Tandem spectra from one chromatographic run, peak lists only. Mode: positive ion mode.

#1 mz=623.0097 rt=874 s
[247.931, 60]
[289.943, 77]
[311.949, 57]
[331.951, 126]
[333.950, 51]
[351.956, 96]
[373.966, 50]
[393.971, 227]
[413.976, 204]
[415.975, 98]
[455.986, 167]
[457.982, 69]
[475.996, 204]
[477.990, 447]
[478.987, 65]
[540.006, 1000]
[541.007, 104]
[558.016, 335]

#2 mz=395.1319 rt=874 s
[105.074, 473]
[140.105, 458]
[155.043, 645]
[159.053, 567]
[170.925, 438]
[186.840, 512]
[195.997, 438]
[211.142, 581]
[240.070, 419]
[245.882, 567]
[247.094, 1000]
[269.810, 567]
[269.876, 419]
[271.113, 463]
[290.188, 567]
[298.912, 434]
[304.090, 512]
[361.995, 453]

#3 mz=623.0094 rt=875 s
[287.944, 52]
[289.938, 80]
[290.926, 43]
[331.956, 123]
[351.960, 104]
[353.956, 46]
[373.966, 54]
[393.970, 234]
[413.975, 115]
[415.972, 124]
[455.988, 189]
[457.987, 64]
[475.992, 198]
[477.991, 322]
[540.005, 1000]
[541.009, 91]
[558.017, 327]
[559.018, 48]

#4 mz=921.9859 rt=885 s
[161.028, 392]
[206.961, 376]
[219.046, 409]
[246.014, 409]
[459.885, 435]
[483.550, 409]
[611.101, 382]
[621.480, 505]
[622.030, 1000]
[623.023, 468]
[756.631, 462]
[764.626, 366]
[786.717, 430]
[797.807, 366]
[803.316, 414]
[808.897, 403]
[815.157, 452]
[891.600, 376]

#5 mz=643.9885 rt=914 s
[189.092, 419]
[315.146, 406]
[320.989, 507]
[324.119, 393]
[377.992, 349]
[387.439, 371]
[434.820, 336]
[435.741, 336]
[436.847, 345]
[438.899, 384]
[441.866, 423]
[449.239, 327]
[482.347, 336]
[485.786, 384]
[496.182, 419]
[519.797, 397]
[542.210, 367]
[602.027, 1000]

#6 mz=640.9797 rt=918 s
[124.076, 543]
[132.104, 564]
[175.034, 436]
[233.098, 436]
[414.135, 495]
[417.288, 559]
[418.872, 479]
[437.201, 446]
[445.860, 511]
[451.358, 414]
[459.183, 436]
[502.991, 473]
[559.277, 419]
[572.352, 479]
[602.025, 1000]
[606.753, 457]
[638.983, 462]
[639.265, 452]

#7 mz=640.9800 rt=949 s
[203.051, 266]
[278.182, 266]
[317.201, 322]
[338.844, 259]
[369.966, 243]
[447.887, 382]
[468.816, 276]
[509.231, 246]
[519.007, 246]
[521.763, 249]
[521.812, 286]
[522.692, 322]
[523.866, 259]
[562.419, 272]
[581.993, 296]
[598.011, 306]
[602.020, 1000]
[638.966, 309]

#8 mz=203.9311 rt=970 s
[132.900, 445]
[148.939, 352]
[150.932, 202]
[151.980, 197]
[160.904, 224]
[161.084, 270]
[165.897, 268]
[166.928, 219]
[166.947, 331]
[167.915, 1000]
[168.922, 631]
[179.952, 189]
[184.909, 191]
[184.955, 281]
[185.045, 210]
[185.930, 631]
[187.916, 224]
[201.943, 328]

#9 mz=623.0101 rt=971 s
[269.936, 51]
[289.942, 52]
[290.925, 49]
[331.954, 101]
[351.959, 96]
[353.957, 49]
[393.970, 235]
[395.966, 46]
[413.977, 151]
[415.971, 151]
[455.987, 186]
[457.983, 78]
[475.993, 217]
[477.988, 374]
[478.983, 46]
[540.006, 1000]
[541.010, 112]
[558.017, 325]

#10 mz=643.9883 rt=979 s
[317.999, 399]
[360.870, 272]
[361.839, 284]
[366.066, 300]
[430.848, 280]
[436.786, 276]
[438.927, 329]
[455.813, 300]
[455.985, 280]
[460.867, 280]
[495.881, 292]
[517.934, 292]
[521.999, 313]
[523.433, 292]
[544.936, 276]
[549.886, 296]
[590.566, 276]
[602.020, 1000]

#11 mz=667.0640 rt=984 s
[477.992, 38]
[540.006, 121]
[622.029, 1000]
[623.036, 135]

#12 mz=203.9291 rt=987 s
[120.958, 182]
[132.907, 194]
[150.915, 189]
[168.919, 377]
[174.915, 230]
[177.918, 242]
[184.950, 129]
[185.927, 1000]

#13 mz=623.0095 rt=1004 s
[287.945, 49]
[289.941, 74]
[290.925, 60]
[329.957, 53]
[331.953, 169]
[351.961, 91]
[353.955, 72]
[393.970, 219]
[413.977, 162]
[415.972, 152]
[455.987, 219]
[457.982, 69]
[475.994, 256]
[477.988, 398]
[540.006, 1000]
[541.009, 118]
[558.017, 323]
[559.018, 48]

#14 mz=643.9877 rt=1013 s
[176.051, 358]
[414.729, 215]
[445.831, 251]
[446.079, 286]
[460.907, 303]
[478.759, 221]
[598.921, 270]
[602.026, 1000]
[602.275, 244]
[605.016, 221]

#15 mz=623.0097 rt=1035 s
[125.992, 44]
[289.946, 65]
[329.956, 47]
[331.955, 110]
[351.958, 76]
[373.965, 47]
[393.970, 220]
[413.978, 118]
[415.972, 135]
[455.986, 190]
[457.985, 62]
[475.994, 234]
[477.988, 394]
[478.987, 68]
[540.005, 1000]
[541.009, 156]
[558.017, 311]
[559.018, 46]

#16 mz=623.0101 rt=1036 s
[287.945, 49]
[289.941, 78]
[290.929, 50]
[291.939, 45]
[331.952, 127]
[351.960, 91]
[353.954, 47]
[393.970, 220]
[413.976, 153]
[415.973, 173]
[455.986, 170]
[457.982, 62]
[475.993, 211]
[477.989, 353]
[478.986, 53]
[540.006, 1000]
[541.008, 114]
[558.016, 336]

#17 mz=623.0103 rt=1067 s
[269.936, 45]
[287.947, 56]
[289.941, 68]
[331.953, 97]
[351.959, 87]
[353.956, 44]
[371.968, 44]
[373.966, 41]
[393.970, 241]
[413.975, 143]
[415.971, 140]
[455.988, 206]
[457.981, 57]
[475.993, 210]
[477.989, 361]
[540.006, 1000]
[541.009, 116]
[558.016, 305]

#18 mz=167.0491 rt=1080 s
[104.944, 41]
[104.988, 35]
[115.004, 72]
[120.084, 69]
[120.979, 85]
[132.965, 38]
[133.012, 383]
[134.013, 102]
[135.008, 100]
[137.107, 37]
[138.859, 37]
[149.046, 85]
[151.023, 1000]
[152.024, 52]
[153.023, 48]
[157.001, 42]
[167.052, 220]

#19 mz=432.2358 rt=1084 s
[103.121, 87]
[109.038, 91]
[137.071, 1000]
[182.126, 892]
[183.127, 55]
[221.123, 55]
[221.163, 180]
[222.147, 66]
[249.160, 147]
[267.165, 113]
[294.212, 78]
[325.778, 60]
[342.210, 58]
[344.074, 62]
[347.999, 74]
[387.198, 323]
[388.188, 58]
[389.178, 90]

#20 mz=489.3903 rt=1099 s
[97.066, 90]
[115.073, 88]
[147.998, 66]
[159.076, 73]
[174.038, 94]
[183.032, 64]
[198.009, 70]
[201.124, 68]
[206.123, 87]
[230.069, 82]
[279.118, 79]
[292.045, 63]
[303.070, 88]
[323.096, 67]
[357.414, 88]
[391.056, 69]
[444.352, 1000]
[445.352, 436]

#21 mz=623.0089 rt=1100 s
[269.937, 47]
[287.948, 53]
[289.940, 84]
[329.958, 57]
[331.953, 134]
[333.948, 67]
[351.958, 88]
[353.958, 49]
[393.970, 246]
[413.974, 141]
[415.972, 127]
[455.987, 200]
[457.984, 65]
[475.994, 216]
[477.988, 387]
[540.006, 1000]
[541.009, 104]
[558.016, 331]

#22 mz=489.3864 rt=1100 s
[164.048, 58]
[175.029, 61]
[205.095, 55]
[226.019, 61]
[239.039, 59]
[267.131, 56]
[332.156, 65]
[336.393, 61]
[341.812, 58]
[342.965, 59]
[373.000, 78]
[400.346, 61]
[426.339, 108]
[430.211, 66]
[444.355, 1000]
[445.355, 320]
[446.352, 56]
[451.965, 58]

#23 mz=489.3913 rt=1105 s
[145.067, 49]
[187.075, 49]
[236.949, 55]
[263.866, 67]
[283.212, 55]
[302.082, 51]
[330.131, 55]
[333.189, 55]
[364.365, 49]
[426.343, 70]
[431.759, 51]
[443.131, 59]
[444.348, 1000]
[445.351, 600]
[446.346, 100]
[447.351, 72]
[448.200, 55]
[470.304, 59]

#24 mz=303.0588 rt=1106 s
[106.089, 475]
[135.081, 364]
[136.079, 347]
[176.062, 386]
[187.146, 288]
[194.109, 343]
[209.121, 322]
[216.967, 314]
[230.978, 309]
[238.143, 428]
[240.269, 492]
[251.151, 331]
[271.001, 369]
[284.297, 1000]

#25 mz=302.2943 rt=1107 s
[102.089, 243]
[106.086, 1000]
[128.068, 285]
[138.091, 233]
[145.103, 274]
[157.143, 271]
[158.033, 246]
[174.011, 323]
[177.126, 302]
[201.132, 257]
[248.064, 271]
[251.161, 250]
[256.170, 233]
[257.003, 236]
[258.280, 250]
[259.283, 278]
[283.153, 271]
[284.299, 465]

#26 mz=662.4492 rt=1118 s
[95.084, 66]
[132.109, 70]
[137.141, 89]
[149.135, 101]
[151.943, 66]
[211.207, 69]
[369.236, 73]
[372.159, 72]
[386.658, 68]
[442.184, 66]
[521.453, 1000]
[522.464, 262]
[523.447, 115]
[523.479, 99]
[581.844, 64]
[622.024, 85]
[622.065, 77]
[659.483, 76]

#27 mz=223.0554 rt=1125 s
[109.103, 336]
[137.013, 383]
[137.065, 298]
[155.021, 302]
[191.000, 489]
[207.032, 1000]
[208.030, 298]
[209.021, 328]
[210.011, 672]
[221.074, 298]

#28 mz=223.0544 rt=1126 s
[118.038, 408]
[119.080, 458]
[135.091, 480]
[165.015, 380]
[165.112, 604]
[169.033, 810]
[178.952, 402]
[190.027, 665]
[190.998, 1000]
[193.077, 665]
[194.072, 436]
[207.031, 542]
[207.059, 447]
[209.005, 654]
[211.013, 615]

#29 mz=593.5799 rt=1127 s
[109.028, 66]
[127.079, 88]
[155.112, 82]
[173.114, 66]
[177.983, 68]
[182.963, 62]
[206.134, 60]
[237.071, 61]
[256.120, 62]
[309.326, 220]
[310.311, 1000]
[311.316, 109]
[312.321, 98]
[314.186, 73]
[327.338, 414]
[331.177, 69]
[567.500, 73]
[593.586, 85]

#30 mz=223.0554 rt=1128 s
[150.102, 206]
[151.027, 320]
[162.968, 201]
[164.984, 270]
[179.117, 284]
[190.139, 242]
[191.001, 543]
[207.033, 750]
[208.031, 412]
[209.012, 1000]
[211.006, 189]
[212.967, 223]

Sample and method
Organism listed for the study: Colostethus panamansis
MS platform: maXis
Setting: ventral skin
Medium: R2A broth
Extract: ethyl acetate
Study: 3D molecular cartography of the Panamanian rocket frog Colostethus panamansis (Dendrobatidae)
